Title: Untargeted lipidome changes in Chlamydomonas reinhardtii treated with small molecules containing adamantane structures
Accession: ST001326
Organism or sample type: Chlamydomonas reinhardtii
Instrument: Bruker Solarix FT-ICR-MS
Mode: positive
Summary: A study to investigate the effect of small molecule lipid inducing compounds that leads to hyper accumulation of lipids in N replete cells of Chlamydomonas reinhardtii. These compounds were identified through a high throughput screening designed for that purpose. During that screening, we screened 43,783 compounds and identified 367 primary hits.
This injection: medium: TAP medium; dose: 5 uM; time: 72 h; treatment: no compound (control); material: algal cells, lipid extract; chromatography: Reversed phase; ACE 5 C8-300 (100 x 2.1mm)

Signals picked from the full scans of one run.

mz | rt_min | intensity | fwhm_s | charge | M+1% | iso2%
1644.842 | 27.48 | 2.1e6 | 5 | - | - | -
1642.996 | 27.50 | 5.5e6 | 21 | 1 | 90 | -
724.703 | 27.50 | 2.4e6 | 11 | 1 | 60 | -
899.765 | 27.50 | 2.0e6 | 29 | - | - | -
1547.235 | 27.52 | 6.3e6 | 7 | - | - | -
874.723 | 27.52 | 5.6e6 | 7 | - | - | -
195.674 | 27.52 | 4.5e6 | 5 | - | - | -
1186.005 | 27.52 | 2.0e6 | 45 | 1 | 63 | -
914.697 | 27.52 | 2.0e6 | 14 | 1 | 83 | -
423.365 | 27.54 | 4.5e6 | 13 | - | - | -
391.879 | 27.54 | 4.4e6 | 3 | - | - | -
391.903 | 27.54 | 2.7e6 | 8 | - | - | -
820.695 | 27.54 | 2.4e6 | 11 | - | - | -
261.250 | 27.54 | 2.3e6 | 5 | - | - | -
1049.824 | 27.54 | 2.0e6 | 8 | - | - | -
1457.454 | 27.54 | 1.9e6 | 74 | - | - | -
1642.713 | 27.54 | 1.7e6 | 16 | 1 | 102 | -
887.673 | 27.54 | 1.7e6 | 23 | - | - | -
898.760 | 27.55 | 3.3e6 | 29 | - | - | -
887.760 | 27.55 | 1.9e6 | 23 | 1 | 81 | -
1701.405 | 27.55 | 1.8e6 | 19 | 1 | 87 | -
710.532 | 27.56 | 7.9e6 | 13 | - | - | -
1612.200 | 27.56 | 3.8e6 | 7 | - | - | -
749.552 | 27.56 | 2.6e6 | 10 | - | - | -
1644.736 | 27.56 | 2.2e6 | 10 | 1 | 79 | -
913.773 | 27.56 | 1.7e6 | 38 | - | - | -
436.376 | 27.57 | 2.3e6 | 25 | 2 | 68 | -
820.723 | 27.57 | 2.2e6 | 14 | 1 | 66 | -
748.572 | 27.58 | 5.7e6 | 11 | 1 | 53 | -
1458.870 | 27.58 | 3.8e6 | 89 | - | - | -
1653.953 | 27.58 | 2.6e6 | 24 | 1 | 64 | -
914.703 | 27.58 | 2.5e6 | 22 | - | - | -
914.764 | 27.58 | 2.4e6 | 6 | - | - | -
1550.164 | 27.58 | 2.3e6 | 10 | - | - | -
898.603 | 27.58 | 2.1e6 | 27 | - | - | -
820.643 | 27.58 | 1.8e6 | 13 | - | - | -
423.868 | 27.60 | 2.5e6 | 16 | - | - | -
391.378 | 27.61 | 5.1e6 | 5 | - | - | -
748.549 | 27.61 | 4.7e6 | 9 | - | - | -
761.529 | 27.61 | 2.9e6 | 15 | - | - | -
914.790 | 27.61 | 2.4e6 | 19 | - | - | -
1185.000 | 27.61 | 2.3e6 | 40 | - | - | -
898.673 | 27.62 | 3.5e6 | 22 | 1 | 68 | -
260.899 | 27.62 | 2.1e6 | 5 | - | - | -
260.916 | 27.62 | 2.1e6 | 3 | - | - | -
1640.267 | 27.62 | 1.7e6 | 3 | - | - | -
1637.392 | 27.63 | 7.2e6 | 16 | 1 | 115 | -
872.547 | 27.63 | 6.8e6 | 33 | - | - | -
846.542 | 27.63 | 4.8e6 | 17 | 1 | 60 | -
749.597 | 27.63 | 4.8e6 | 31 | - | - | -
732.563 | 27.63 | 3.0e6 | 37 | 1 | 49 | -
1614.135 | 27.63 | 1.9e6 | 5 | 1 | 57 | -
391.891 | 27.63 | 1.7e6 | 12 | - | - | -
423.355 | 27.64 | 5.6e6 | 17 | 2 | 54 | -
1611.115 | 27.64 | 4.9e6 | 5 | 1 | 104 | -
436.361 | 27.64 | 4.8e6 | 17 | 2 | 60 | -
785.718 | 27.64 | 3.3e6 | 11 | - | - | -
260.913 | 27.64 | 2.4e6 | 5 | - | - | -
1652.947 | 27.65 | 3.1e6 | 15 | - | - | -
646.637 | 27.65 | 2.0e6 | 5 | - | - | -
436.846 | 27.66 | 5.6e6 | 20 | - | - | -
735.518 | 27.66 | 4.7e6 | 9 | - | - | -
873.547 | 27.66 | 4.3e6 | 19 | - | - | -
1610.860 | 27.66 | 2.9e6 | 19 | 1 | 115 | 93
391.903 | 27.66 | 2.5e6 | 4 | - | - | -
1459.877 | 27.66 | 2.2e6 | 31 | - | - | -
1590.259 | 27.66 | 1.9e6 | 7 | - | - | -
1637.274 | 27.67 | 6.2e6 | 13 | - | - | -
1611.258 | 27.67 | 6.0e6 | 7 | 1 | 109 | 84
1638.182 | 27.67 | 5.0e6 | 6 | 1 | 78 | 37
1639.282 | 27.67 | 5.0e6 | 11 | - | - | -
787.641 | 27.67 | 4.6e6 | 9 | - | - | -
1611.159 | 27.67 | 4.1e6 | 7 | - | - | -
1613.167 | 27.67 | 4.0e6 | 7 | 1 | 70 | -
825.759 | 27.67 | 2.3e6 | 13 | - | - | -
392.354 | 27.68 | 6.6e6 | 3 | - | - | -
1636.861 | 27.68 | 2.8e6 | 20 | 1 | 108 | 79
260.900 | 27.70 | 4.8e6 | 12 | - | - | -
195.677 | 27.70 | 3.2e6 | 7 | - | - | -
1447.112 | 27.70 | 2.9e6 | 17 | - | - | -
1638.279 | 27.71 | 6.9e6 | 9 | - | - | -
1637.069 | 27.71 | 3.2e6 | 7 | 1 | 93 | 73
391.874 | 27.71 | 2.5e6 | 7 | - | - | -
792.612 | 27.71 | 2.0e6 | 8 | - | - | -
1652.743 | 27.71 | 1.9e6 | 6 | - | - | -
823.703 | 27.72 | 7.9e6 | 27 | - | - | -
1645.817 | 27.72 | 3.0e6 | 7 | - | - | -
1546.655 | 27.72 | 2.9e6 | 9 | - | - | -
1287.159 | 27.72 | 2.4e6 | 10 | 1 | 93 | 60
1588.150 | 27.72 | 2.1e6 | 6 | - | - | -
392.834 | 27.72 | 2.1e6 | 19 | - | - | -
1550.889 | 27.72 | 1.7e6 | 13 | 3 | 167 | -
1289.242 | 27.72 | 1.7e6 | 19 | - | - | -
773.579 | 27.73 | 5.9e6 | 11 | 2 | 106 | -
1936.761 | 27.73 | 5.6e6 | 9 | - | - | -
1588.374 | 27.73 | 5.5e6 | 15 | 1 | 93 | 59
773.691 | 27.73 | 5.4e6 | 11 | 2 | 98 | -
1552.292 | 27.73 | 4.0e6 | 15 | 1 | 107 | 69
774.313 | 27.73 | 3.8e6 | 9 | 2 | 50 | -
1547.593 | 27.73 | 3.5e6 | 9 | - | - | -
1640.406 | 27.73 | 3.5e6 | 23 | - | - | -
773.811 | 27.73 | 3.5e6 | 10 | 3 | 94 | -
1588.245 | 27.73 | 2.6e6 | 10 | 1 | 136 | -
959.701 | 27.73 | 2.1e6 | 19 | - | - | -
1315.267 | 27.73 | 2.1e6 | 17 | 1 | 98 | 56
1549.887 | 27.74 | 5.1e6 | 13 | 3 | 166 | -
784.547 | 27.74 | 4.2e6 | 5 | - | - | -
825.680 | 27.74 | 2.8e6 | 13 | - | - | -
787.592 | 27.74 | 2.8e6 | 10 | - | - | -
411.839 | 27.74 | 2.5e6 | 15 | 2 | 54 | -
1456.697 | 27.74 | 2.1e6 | 5 | 1 | 85 | -
748.558 | 27.75 | 7.2e6 | 8 | 1 | 54 | -
1445.107 | 27.75 | 5.6e6 | 18 | 1 | 99 | -
823.600 | 27.75 | 4.5e6 | 27 | 1 | 47 | -
195.924 | 27.75 | 4.2e6 | 5 | - | - | -
392.346 | 27.75 | 4.0e6 | 8 | - | - | -
773.662 | 27.75 | 3.7e6 | 13 | 2 | 109 | -
1547.678 | 27.75 | 3.1e6 | 9 | 1 | 83 | -
260.914 | 27.75 | 3.0e6 | 9 | - | - | -
773.639 | 27.75 | 3.0e6 | 9 | 2 | 109 | -
1644.706 | 27.75 | 2.7e6 | 8 | - | - | -
768.593 | 27.75 | 2.6e6 | 12 | - | - | -
261.234 | 27.75 | 2.3e6 | 11 | - | - | -
774.640 | 27.75 | 1.7e6 | 7 | - | - | -
355.280 | 27.75 | 1.7e6 | 3 | - | - | -
195.679 | 27.76 | 7.8e6 | 3 | - | - | -
261.238 | 27.76 | 7.0e6 | 3 | - | - | -
195.930 | 27.76 | 4.5e6 | 6 | - | - | -
261.247 | 27.76 | 3.4e6 | 3 | - | - | -
260.888 | 27.76 | 2.9e6 | 11 | - | - | -
260.884 | 27.76 | 2.5e6 | 7 | - | - | -
788.643 | 27.77 | 5.5e6 | 4 | - | - | -
391.378 | 27.80 | 5.4e6 | 5 | - | - | -
1645.914 | 27.80 | 5.1e6 | 10 | 1 | 58 | -
391.400 | 27.80 | 2.9e6 | 4 | - | - | -
1475.212 | 27.80 | 2.7e6 | 13 | 1 | 91 | 49
749.531 | 27.80 | 2.6e6 | 13 | - | - | -
260.916 | 27.80 | 2.4e6 | 6 | - | - | -
787.663 | 27.80 | 2.3e6 | 14 | - | - | -
260.927 | 27.80 | 2.1e6 | 7 | - | - | -
852.773 | 27.80 | 2.0e6 | 16 | - | - | -
1641.413 | 27.80 | 2.0e6 | 21 | - | - | -
261.261 | 27.81 | 7.2e6 | 4 | - | - | -
1614.388 | 27.81 | 6.7e6 | 23 | - | - | -
391.904 | 27.81 | 6.1e6 | 5 | - | - | -
261.251 | 27.81 | 5.1e6 | 5 | - | - | -
737.534 | 27.81 | 4.4e6 | 8 | - | - | -
1614.255 | 27.81 | 3.7e6 | 4 | 1 | 82 | -
195.679 | 27.81 | 3.3e6 | 5 | - | - | -
762.575 | 27.81 | 1.9e6 | 15 | - | - | -
1641.298 | 27.81 | 1.8e6 | 9 | - | - | -
261.238 | 27.82 | 5.9e6 | 4 | - | - | -
195.929 | 27.82 | 4.3e6 | 2 | - | - | -
1644.483 | 27.82 | 3.2e6 | 13 | 1 | 92 | 53
355.294 | 27.82 | 3.2e6 | 23 | 2 | 47 | -
785.697 | 27.83 | 7.0e6 | 5 | - | - | -
646.562 | 27.83 | 2.4e6 | 5 | - | - | -
647.030 | 27.83 | 1.8e6 | 5 | - | - | -
782.848 | 27.83 | 1.7e6 | 5 | - | - | -
1644.897 | 27.84 | 5.3e6 | 16 | - | - | -
748.484 | 27.84 | 4.3e6 | 39 | - | - | -
774.610 | 27.84 | 3.0e6 | 33 | - | - | -
825.719 | 27.84 | 2.6e6 | 7 | - | - | -
1613.878 | 27.84 | 2.1e6 | 21 | 1 | 77 | -
1587.373 | 27.84 | 2.0e6 | 23 | - | - | -
1615.394 | 27.85 | 5.3e6 | 15 | 1 | 54 | 24
260.900 | 27.85 | 2.1e6 | 5 | - | - | -
1924.276 | 27.86 | 2.9e6 | 13 | - | - | -
374.275 | 27.86 | 2.3e6 | 42 | - | - | -
874.555 | 27.86 | 2.2e6 | 33 | 1 | 55 | -
355.318 | 27.86 | 2.0e6 | 23 | 2 | 49 | -
732.518 | 27.86 | 1.8e6 | 4 | - | - | -
1588.202 | 27.86 | 1.8e6 | 5 | - | - | -
748.545 | 27.87 | 5.5e6 | 7 | - | - | -
872.553 | 27.87 | 4.0e6 | 19 | - | - | -
424.362 | 27.87 | 3.9e6 | 14 | 2 | 55 | -
848.555 | 27.87 | 3.7e6 | 19 | - | - | -
904.508 | 27.87 | 2.5e6 | 43 | 1 | 54 | -
738.556 | 27.87 | 2.4e6 | 9 | - | - | -
761.576 | 27.87 | 2.0e6 | 21 | - | - | -
663.438 | 27.88 | 2.9e6 | 56 | - | - | -
760.547 | 27.89 | 2.4e6 | 5 | 1 | 58 | -
1615.219 | 27.89 | 1.8e6 | 5 | - | - | -
794.615 | 27.89 | 1.7e6 | 10 | - | - | -
768.630 | 27.91 | 3.9e6 | 13 | - | - | -
849.560 | 27.91 | 2.3e6 | 15 | - | - | -
437.369 | 27.91 | 2.2e6 | 22 | 2 | 54 | -
647.012 | 27.91 | 2.0e6 | 9 | - | - | -
1666.970 | 27.91 | 1.8e6 | 10 | 1 | 106 | -
1627.833 | 27.91 | 1.7e6 | 7 | - | - | -
874.615 | 27.92 | 7.9e6 | 19 | 1 | 57 | -
437.352 | 27.92 | 4.4e6 | 17 | 2 | 51 | -
1655.987 | 27.92 | 4.1e6 | 12 | - | - | -
424.373 | 27.92 | 3.4e6 | 13 | 2 | 56 | -
411.341 | 27.92 | 2.0e6 | 15 | 2 | 52 | -
355.309 | 27.92 | 2.0e6 | 12 | 2 | 42 | -
822.704 | 27.93 | 7.0e6 | 12 | - | - | -
822.604 | 27.93 | 4.3e6 | 14 | - | - | -
712.566 | 27.94 | 7.6e6 | 6 | - | - | -
822.736 | 27.94 | 6.4e6 | 14 | - | - | -
